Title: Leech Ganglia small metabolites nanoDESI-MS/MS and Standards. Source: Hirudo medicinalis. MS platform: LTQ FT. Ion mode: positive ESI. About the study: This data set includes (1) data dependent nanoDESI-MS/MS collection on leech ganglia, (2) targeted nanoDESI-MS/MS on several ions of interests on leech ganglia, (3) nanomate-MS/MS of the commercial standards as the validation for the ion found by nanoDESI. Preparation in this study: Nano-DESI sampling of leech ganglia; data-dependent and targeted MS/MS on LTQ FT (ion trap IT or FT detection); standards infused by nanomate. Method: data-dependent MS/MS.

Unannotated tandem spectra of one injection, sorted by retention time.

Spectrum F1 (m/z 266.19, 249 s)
{"moz": [121.91, 143.91, 149.87, 177.98, 195.01, 196.77, 198.75, 206.83, 208.80, 218.92, 230.11, 247.01, 248.07, 249.06], "ab": [1405, 786, 4436, 1584, 4792, 3239, 3835, 4221, 2245, 795, 5151, 2780, 1933, 9999]}

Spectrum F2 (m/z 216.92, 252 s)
{"moz": [80.76, 90.78, 98.71, 148.76, 158.80, 174.84, 192.80, 197.97, 198.96], "ab": [9999, 1556, 716, 1150, 685, 607, 601, 581, 1344]}

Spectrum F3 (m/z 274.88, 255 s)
{"moz": [163.90, 176.96, 204.09, 205.92, 206.81, 212.22, 213.93, 214.87, 215.92, 216.87, 229.94, 232.96, 256.03, 256.91], "ab": [1225, 1960, 3991, 8207, 9999, 1769, 9189, 3779, 6679, 5527, 2178, 1105, 5947, 6576]}

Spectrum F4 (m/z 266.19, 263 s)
{"moz": [121.92, 143.92, 149.88, 177.99, 195.01, 196.76, 198.73, 206.81, 208.79, 218.90, 230.11, 246.99, 248.02, 249.05], "ab": [1444, 718, 3628, 1532, 4853, 2431, 3425, 3513, 1836, 820, 5663, 2254, 1621, 9999]}

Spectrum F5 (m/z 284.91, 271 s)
{"moz": [164.02, 164.79, 165.86, 212.96, 216.79, 225.90, 237.97, 239.94, 265.96, 267.00], "ab": [551, 482, 945, 1648, 790, 9999, 455, 477, 1097, 1305]}

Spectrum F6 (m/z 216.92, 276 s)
{"moz": [80.77, 90.80, 98.74, 148.79, 158.83, 174.82, 192.80, 197.99, 198.96], "ab": [9999, 1515, 592, 1167, 732, 549, 449, 498, 954]}

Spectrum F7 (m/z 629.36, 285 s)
{"moz": [502.78, 511.90, 512.82, 560.51, 561.57, 570.28, 571.36, 581.82, 582.68, 583.73, 591.90, 592.79, 610.71, 611.82], "ab": [3276, 4475, 3608, 6323, 2729, 4580, 3178, 3630, 9999, 3691, 3652, 5605, 7328, 3662]}

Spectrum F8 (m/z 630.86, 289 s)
{"moz": [504.75, 512.80, 513.83, 514.87, 561.75, 562.65, 571.18, 572.22, 583.75, 584.74, 593.79, 594.76, 611.48, 612.78], "ab": [3469, 3569, 4597, 4897, 3684, 6049, 6059, 5253, 8881, 9999, 6083, 5112, 5468, 7773]}

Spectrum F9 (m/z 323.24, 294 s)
{"moz": [111.97, 128.99, 203.06, 206.81, 249.07, 250.07, 251.02, 254.72, 276.90, 286.89, 304.03, 305.02, 306.07], "ab": [678, 4028, 534, 3642, 9999, 561, 414, 1178, 1011, 450, 521, 2981, 552]}

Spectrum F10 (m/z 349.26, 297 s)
{"moz": [111.96, 128.99, 136.03, 231.14, 232.80, 272.87, 275.11, 276.07, 290.87, 330.09, 331.13, 332.10], "ab": [951, 3696, 454, 822, 811, 1003, 9999, 517, 424, 442, 3986, 511]}

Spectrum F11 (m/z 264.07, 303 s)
{"moz": [82.76, 83.85, 101.88, 175.96, 193.00, 196.75, 205.95, 206.79, 224.90, 244.98, 245.96, 247.07], "ab": [440, 993, 2527, 418, 1649, 1843, 947, 1546, 601, 994, 9999, 3877]}

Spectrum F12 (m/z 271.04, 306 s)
{"moz": [133.86, 134.85, 149.87, 164.90, 202.91, 209.95, 210.84, 212.91, 213.91, 224.89, 234.88, 242.97, 251.99, 252.93], "ab": [5439, 5810, 1647, 2004, 2729, 5512, 1887, 1449, 7665, 9999, 1572, 1271, 4973, 5790]}

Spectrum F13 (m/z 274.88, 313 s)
{"moz": [163.98, 176.98, 203.97, 205.95, 206.87, 212.20, 213.90, 214.97, 215.89, 216.97, 229.93, 232.88, 256.02, 256.90], "ab": [1348, 1670, 6088, 6191, 4087, 1400, 9999, 3318, 6323, 2939, 2152, 928, 5771, 4462]}

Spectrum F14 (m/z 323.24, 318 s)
{"moz": [111.96, 129.00, 206.80, 249.05, 250.08, 254.75, 276.90, 304.02, 305.07, 306.13], "ab": [665, 3982, 1887, 9999, 445, 712, 772, 415, 2473, 460]}

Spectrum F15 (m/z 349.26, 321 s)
{"moz": [111.95, 128.99, 136.02, 230.13, 231.11, 272.85, 275.11, 276.20, 330.07, 331.13, 332.05], "ab": [811, 3818, 562, 460, 881, 720, 9999, 436, 481, 3723, 455]}

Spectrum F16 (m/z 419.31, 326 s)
{"moz": [148.95, 274.53, 292.93, 302.99, 304.03, 350.83, 351.92, 360.97, 372.88, 374.84, 382.94, 400.04, 400.95, 402.08], "ab": [3117, 3318, 2976, 2654, 1897, 4665, 1889, 3437, 3569, 2788, 2661, 2815, 9999, 2986]}

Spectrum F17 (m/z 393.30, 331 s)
{"moz": [133.95, 148.86, 149.95, 256.83, 260.58, 261.83, 266.73, 279.97, 281.07, 323.21, 324.74, 356.90, 374.03, 375.03], "ab": [3801, 9130, 5053, 4145, 3037, 4140, 5605, 5434, 9999, 3117, 5478, 3198, 9291, 7646]}

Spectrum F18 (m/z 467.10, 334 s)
{"moz": [247.09, 275.20, 337.07, 347.96, 349.87, 350.90, 397.84, 398.83, 408.90, 419.93, 420.91, 430.81, 448.05, 449.05], "ab": [5165, 5414, 1728, 2007, 2898, 3442, 2705, 4470, 2087, 2386, 3344, 2258, 4580, 9999]}

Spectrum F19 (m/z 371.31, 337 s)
{"moz": [128.97, 146.97, 234.89, 240.83, 254.76, 258.96, 268.19, 324.06, 324.97, 334.98, 352.00, 352.97, 353.99, 354.98], "ab": [4160, 4067, 4624, 3623, 6796, 9999, 6938, 3701, 4631, 3330, 9032, 7983, 4528, 7934]}

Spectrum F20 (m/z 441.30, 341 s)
{"moz": [247.12, 248.14, 249.09, 250.13, 315.05, 316.11, 323.84, 325.86, 372.78, 381.96, 394.89, 422.15, 423.12, 424.13], "ab": [9999, 4465, 7177, 801, 3689, 842, 926, 814, 980, 938, 1164, 2715, 5336, 1472]}

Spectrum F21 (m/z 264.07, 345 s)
{"moz": [83.85, 101.87, 193.02, 196.76, 205.97, 206.81, 224.91, 244.99, 245.95, 247.07], "ab": [976, 2551, 1194, 750, 650, 625, 465, 914, 9999, 2829]}

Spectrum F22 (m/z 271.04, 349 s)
{"moz": [133.87, 134.85, 158.12, 164.90, 202.84, 209.96, 212.90, 213.91, 224.90, 234.92, 243.00, 247.02, 252.01, 252.96], "ab": [3593, 5341, 1401, 1672, 1692, 3156, 1306, 4816, 9999, 1351, 1310, 1333, 5576, 5512]}

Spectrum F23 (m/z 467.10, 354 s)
{"moz": [247.12, 275.18, 337.05, 349.96, 350.98, 397.88, 398.89, 408.98, 419.90, 420.95, 422.12, 430.90, 448.09, 449.04], "ab": [4499, 4494, 1799, 2245, 2942, 2059, 4011, 1686, 1944, 2839, 1656, 2336, 5073, 9999]}

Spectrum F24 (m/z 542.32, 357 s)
{"moz": [183.95, 424.91, 472.87, 474.72, 483.11, 484.07, 494.78, 495.76, 496.85, 504.88, 505.83, 522.80, 524.08, 524.72], "ab": [9999, 900, 954, 768, 2651, 801, 1066, 1675, 1155, 741, 835, 1174, 9198, 4016]}

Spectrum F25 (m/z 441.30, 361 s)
{"moz": [247.12, 248.11, 249.07, 250.09, 315.07, 323.87, 325.82, 372.83, 382.04, 394.84, 404.82, 422.10, 423.03, 424.07], "ab": [9999, 4294, 7475, 830, 3186, 887, 917, 1072, 950, 1854, 1191, 2549, 6703, 1549]}

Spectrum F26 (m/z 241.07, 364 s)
{"moz": [151.86, 180.91, 181.91, 193.90, 194.93, 195.96, 205.12, 211.87, 221.94, 222.94], "ab": [425, 9999, 558, 825, 455, 1020, 626, 574, 1279, 2624]}

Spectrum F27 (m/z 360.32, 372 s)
{"moz": [213.99, 225.91, 234.89, 273.05, 291.89, 292.91, 301.02, 302.92, 314.93, 316.02, 324.97, 342.07, 342.91, 343.96], "ab": [1795, 3755, 2937, 3286, 1830, 2868, 1981, 2365, 2815, 2126, 1930, 3867, 9999, 2922]}

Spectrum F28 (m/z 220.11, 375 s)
{"moz": [82.76, 90.89, 116.87, 132.88, 150.82, 158.92, 159.97, 160.91, 161.94, 175.97, 176.94, 178.82, 200.88, 201.93], "ab": [3923, 885, 5898, 3156, 510, 6655, 519, 1191, 470, 9999, 560, 724, 4489, 864]}

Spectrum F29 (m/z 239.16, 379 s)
{"moz": [119.84, 151.00, 162.95, 179.90, 180.85, 192.96, 193.90, 203.04, 210.91, 211.89, 216.84, 219.96, 220.97, 221.95], "ab": [3779, 2486, 6484, 2035, 2007, 2041, 2403, 1932, 2015, 1972, 2486, 4292, 9999, 5107]}

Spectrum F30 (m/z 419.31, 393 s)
{"moz": [148.90, 274.41, 275.01, 292.96, 350.89, 351.90, 360.97, 372.94, 373.97, 374.82, 382.84, 400.11, 401.00, 402.00], "ab": [5600, 4514, 5644, 4113, 3559, 1273, 2195, 2771, 1412, 3864, 3125, 3105, 9999, 3540]}

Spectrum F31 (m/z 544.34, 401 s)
{"moz": [183.95, 184.96, 483.16, 484.19, 485.18, 486.20, 497.83, 498.85, 525.18, 526.22, 526.96], "ab": [9999, 687, 4004, 1021, 2522, 427, 552, 545, 3271, 8495, 619]}

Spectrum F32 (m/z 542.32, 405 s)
{"moz": [183.95, 483.14, 494.93, 495.85, 522.97, 524.19, 524.79, 525.32], "ab": [9813, 1505, 471, 579, 904, 9999, 759, 998]}

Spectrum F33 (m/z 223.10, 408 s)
{"moz": [96.76, 162.90, 163.93, 164.82, 176.92, 180.88, 187.02, 198.82, 204.01, 205.01, 205.94, 206.95, 208.90, 210.90], "ab": [2697, 869, 4287, 2228, 9999, 725, 1573, 757, 746, 7470, 548, 2367, 2189, 589]}

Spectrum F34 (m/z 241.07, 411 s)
{"moz": [151.86, 153.95, 180.93, 181.91, 187.02, 193.90, 194.93, 195.96, 205.04, 211.93, 221.98, 222.97], "ab": [514, 413, 9999, 520, 561, 744, 511, 744, 899, 519, 1244, 2519]}

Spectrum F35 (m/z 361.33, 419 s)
{"moz": [191.05, 225.95, 234.79, 270.85, 273.02, 292.85, 300.88, 302.95, 314.90, 315.97, 324.95, 342.02, 342.90, 344.06], "ab": [1731, 4770, 2834, 2147, 1806, 2800, 2541, 2651, 2976, 1985, 2297, 3879, 9999, 2964]}

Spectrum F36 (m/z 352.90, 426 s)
{"moz": [216.81, 222.91, 225.94, 226.83, 278.17, 282.06, 293.91, 294.87, 306.02, 307.01, 324.85, 334.05, 335.14, 336.14], "ab": [5053, 1534, 4914, 2898, 1806, 2295, 1368, 2149, 1542, 1620, 4438, 4685, 9999, 1738]}

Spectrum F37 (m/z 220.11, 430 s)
{"moz": [82.77, 90.80, 116.87, 122.89, 132.90, 158.94, 160.91, 175.98, 176.96, 178.81, 196.77, 200.88, 201.93, 202.96], "ab": [3720, 1072, 5922, 720, 3169, 6938, 1363, 9999, 687, 1411, 903, 7865, 1323, 893]}

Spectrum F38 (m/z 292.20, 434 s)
{"moz": [158.99, 164.01, 176.05, 203.98, 220.99, 222.81, 232.99, 244.98, 247.01, 262.98, 272.93, 274.01, 275.09], "ab": [539, 709, 1123, 1927, 4792, 1670, 729, 1097, 489, 434, 4816, 1694, 9999]}

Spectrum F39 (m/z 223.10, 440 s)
{"moz": [96.76, 162.91, 163.92, 164.82, 176.92, 180.87, 187.10, 198.83, 203.99, 204.98, 205.94, 206.92, 208.90, 222.86], "ab": [2424, 840, 4394, 2357, 9999, 746, 1409, 909, 732, 6796, 590, 1256, 1238, 635]}

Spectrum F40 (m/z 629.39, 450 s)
{"moz": [510.89, 554.63, 556.72, 560.24, 569.34, 570.41, 571.39, 582.24, 582.86, 583.83, 592.68, 609.85, 610.72, 611.67], "ab": [1887, 2690, 5190, 2353, 3064, 4582, 3794, 5258, 6279, 3835, 4328, 2062, 9999, 7538]}

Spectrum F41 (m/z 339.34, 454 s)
{"moz": [170.00, 176.98, 184.05, 198.07, 212.11, 226.19, 240.23, 254.16, 268.23, 282.13, 303.20, 304.17, 321.18, 322.19], "ab": [508, 457, 437, 494, 576, 557, 633, 540, 477, 477, 4834, 1072, 9999, 2469]}

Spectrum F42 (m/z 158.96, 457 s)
{"moz": [90.99, 106.82, 116.80], "ab": [9999, 3100, 1027]}

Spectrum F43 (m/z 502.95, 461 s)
{"moz": [361.19, 362.21, 386.96, 388.96, 406.98, 434.86, 455.84, 456.86, 459.22, 465.96, 467.01, 483.79, 484.37, 485.15], "ab": [9999, 1949, 531, 501, 565, 568, 895, 1324, 722, 547, 889, 2055, 1814, 3081]}

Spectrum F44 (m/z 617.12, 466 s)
{"moz": [286.19, 343.17, 442.25, 497.52, 501.05, 541.22, 548.55, 557.10, 558.08, 570.75, 580.68, 598.01, 598.75, 599.48], "ab": [3615, 4331, 8407, 2690, 2690, 7568, 4707, 5688, 4514, 8124, 3159, 9281, 9999, 7494]}

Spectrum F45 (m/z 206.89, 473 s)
{"moz": [80.78, 85.92, 130.90, 133.94, 134.94, 136.94, 146.81, 149.02, 161.02, 178.93, 184.82, 187.99, 188.95, 190.89], "ab": [5991, 918, 845, 685, 1732, 565, 9999, 878, 558, 659, 1572, 4194, 9765, 606]}

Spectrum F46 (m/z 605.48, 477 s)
{"moz": [488.66, 544.23, 545.13, 546.24, 547.29, 558.41, 559.00, 559.92, 566.84, 568.77, 569.91, 586.42, 587.09, 587.84], "ab": [4816, 2700, 2729, 5688, 3169, 4065, 2428, 4104, 2256, 5659, 3164, 9999, 4624, 8808]}

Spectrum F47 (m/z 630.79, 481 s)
{"moz": [512.82, 513.77, 514.83, 556.62, 558.67, 571.30, 572.32, 573.45, 593.82, 594.75, 611.35, 611.96, 612.75, 613.75], "ab": [2097, 2169, 2763, 6142, 4707, 6064, 3740, 1996, 2350, 3481, 4233, 4106, 9999, 2250]}

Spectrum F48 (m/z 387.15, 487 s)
{"moz": [287.11, 288.17, 328.90, 339.98, 341.03, 342.01, 343.00, 344.95, 350.10, 350.96, 357.96, 368.05, 369.00, 370.08], "ab": [1654, 3859, 1771, 1564, 1700, 1389, 1610, 1058, 1256, 1158, 1075, 8471, 9999, 2263]}

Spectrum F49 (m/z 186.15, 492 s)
{"moz": [124.99, 128.86, 130.93, 138.93, 140.87, 142.84, 143.84, 144.92, 148.97, 158.98, 166.93, 167.95, 168.95, 175.90], "ab": [418, 458, 904, 565, 2109, 608, 1301, 2272, 1387, 790, 9999, 2280, 2746, 875]}

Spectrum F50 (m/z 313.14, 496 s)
{"moz": [90.95, 148.88, 183.07, 204.82, 238.45, 245.00, 261.08, 266.86, 268.12, 271.02, 289.05, 294.05, 294.96, 296.10], "ab": [952, 1496, 1390, 9999, 1354, 1028, 1544, 3979, 1211, 1406, 1174, 2098, 6972, 3689]}

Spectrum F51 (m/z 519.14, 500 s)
{"moz": [281.01, 298.67, 414.91, 472.89, 499.78, 500.77, 501.81, 502.88], "ab": [7406, 7768, 509, 462, 475, 1520, 669, 9999]}

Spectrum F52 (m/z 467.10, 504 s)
{"moz": [306.16, 329.18, 390.81, 399.11, 420.81, 421.54, 422.05, 423.00, 444.82, 448.80, 449.34, 449.99, 450.96, 458.42], "ab": [1091, 7851, 1034, 3579, 3706, 1060, 1005, 2398, 1472, 8744, 4658, 9999, 7660, 1232]}

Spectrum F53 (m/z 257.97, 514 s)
{"moz": [216.84, 234.82, 238.90, 239.85, 240.84, 257.82], "ab": [3796, 9999, 2303, 8188, 405, 3086]}

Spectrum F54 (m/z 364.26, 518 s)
{"moz": [148.89, 226.84, 243.03, 245.95, 246.79, 247.93, 264.96, 305.05, 317.14, 345.02, 345.98, 347.07], "ab": [2727, 6742, 407, 871, 9999, 429, 1609, 696, 543, 1455, 1316, 801]}

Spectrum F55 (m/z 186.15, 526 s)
{"moz": [88.90, 130.93, 138.94, 140.87, 142.89, 143.83, 144.91, 148.99, 158.96, 166.90, 167.94, 168.93, 175.89], "ab": [550, 591, 431, 2241, 630, 1376, 1859, 1173, 617, 9999, 2026, 2120, 958]}

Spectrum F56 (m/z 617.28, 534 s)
{"moz": [538.00, 548.58, 569.92, 570.74, 571.67, 588.74, 592.74, 598.04, 598.78, 599.36, 599.95, 600.80, 601.62, 606.83], "ab": [1577, 2666, 2946, 5351, 3435, 1117, 750, 9760, 9999, 4711, 7641, 828, 766, 1116]}

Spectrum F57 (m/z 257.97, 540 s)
{"moz": [216.83, 234.82, 238.94, 239.88, 240.95, 257.85], "ab": [3642, 9999, 2634, 8149, 561, 2863]}

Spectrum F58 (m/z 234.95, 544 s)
{"moz": [121.91, 178.99, 207.00, 215.96, 216.86, 234.83], "ab": [572, 2148, 453, 765, 9999, 2176]}

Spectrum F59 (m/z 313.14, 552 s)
{"moz": [90.95, 148.91, 183.07, 204.83, 238.14, 238.88, 244.99, 266.84, 268.14, 271.02, 288.99, 294.05, 294.97, 296.00], "ab": [984, 1523, 693, 9999, 826, 1017, 810, 3569, 644, 855, 921, 1426, 4392, 2212]}

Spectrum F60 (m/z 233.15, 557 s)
{"moz": [122.01, 150.00, 161.03, 164.78, 170.99, 173.09, 177.05, 178.95, 186.07, 191.00, 210.97, 214.01, 214.99, 215.92], "ab": [1631, 1131, 4934, 9804, 1965, 878, 1568, 829, 2580, 1391, 1169, 1772, 9999, 4553]}

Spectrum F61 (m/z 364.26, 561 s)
{"moz": [148.90, 226.83, 246.73, 247.94, 264.95, 345.05, 346.00, 347.09], "ab": [2514, 3982, 9999, 485, 1581, 866, 818, 446]}

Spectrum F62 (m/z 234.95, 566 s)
{"moz": [121.89, 179.00, 186.18, 206.92, 215.95, 216.87, 234.80], "ab": [757, 2379, 400, 516, 998, 9999, 2181]}

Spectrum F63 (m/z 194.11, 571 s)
{"moz": [132.94, 135.05, 151.81, 152.82, 164.95, 175.01, 176.01], "ab": [1009, 738, 2610, 1666, 471, 9999, 1391]}

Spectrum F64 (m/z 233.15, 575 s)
{"moz": [122.01, 150.00, 161.03, 161.94, 164.77, 171.04, 173.01, 177.04, 186.15, 191.01, 210.84, 214.07, 214.99, 215.89], "ab": [1603, 1159, 4553, 1326, 9999, 1362, 1002, 1369, 2536, 1274, 1529, 2132, 8559, 5844]}

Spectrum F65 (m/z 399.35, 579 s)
{"moz": [128.97, 255.04, 273.03, 287.10, 296.36, 299.09, 301.16, 330.92, 352.94, 354.06, 370.95, 380.18, 380.94, 381.99], "ab": [637, 2531, 928, 1803, 1252, 1988, 1131, 1168, 1691, 624, 999, 2497, 9999, 4582]}

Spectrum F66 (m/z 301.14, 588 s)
{"moz": [210.94, 211.97, 224.99, 232.83, 244.96, 254.99, 258.91, 270.96, 271.98, 276.70, 281.08, 281.94, 282.89], "ab": [6606, 745, 2494, 914, 2109, 440, 762, 9999, 1295, 1288, 1083, 1042, 1689]}

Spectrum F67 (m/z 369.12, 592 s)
{"moz": [281.10, 298.76, 300.91, 321.86, 322.84, 324.02, 324.94, 327.03, 339.87, 340.82, 341.94, 345.01, 350.02, 350.98], "ab": [536, 540, 2002, 1493, 4765, 693, 1112, 1864, 3203, 9999, 700, 1429, 1991, 2348]}

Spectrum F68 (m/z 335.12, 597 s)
{"moz": [266.94, 287.89, 288.89, 304.15, 305.87, 306.87, 316.16, 316.86, 317.95], "ab": [873, 812, 1418, 1138, 708, 1180, 952, 9999, 762]}

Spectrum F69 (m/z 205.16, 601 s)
{"moz": [133.97, 134.96, 148.96, 160.98, 162.93, 177.07, 186.99], "ab": [401, 1207, 957, 1137, 594, 432, 9999]}

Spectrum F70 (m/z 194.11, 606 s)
{"moz": [122.94, 132.91, 134.94, 136.93, 147.01, 149.06, 150.99, 151.84, 152.82, 153.79, 164.89, 175.01, 176.00, 177.00], "ab": [518, 1197, 1100, 834, 509, 475, 442, 5541, 3945, 874, 793, 9999, 1781, 857]}

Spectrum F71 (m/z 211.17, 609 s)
{"moz": [122.92, 148.90, 151.06, 164.99, 166.98, 168.95, 175.02, 186.82, 192.06, 192.97, 193.95], "ab": [494, 3022, 435, 1020, 407, 1098, 1263, 1721, 765, 9999, 422]}

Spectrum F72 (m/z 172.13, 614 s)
{"moz": [120.83, 124.94, 125.83, 129.90, 130.83, 134.98, 136.92, 148.86, 152.96, 153.97, 154.92], "ab": [1672, 528, 501, 948, 4580, 562, 4799, 773, 3715, 1240, 9999]}
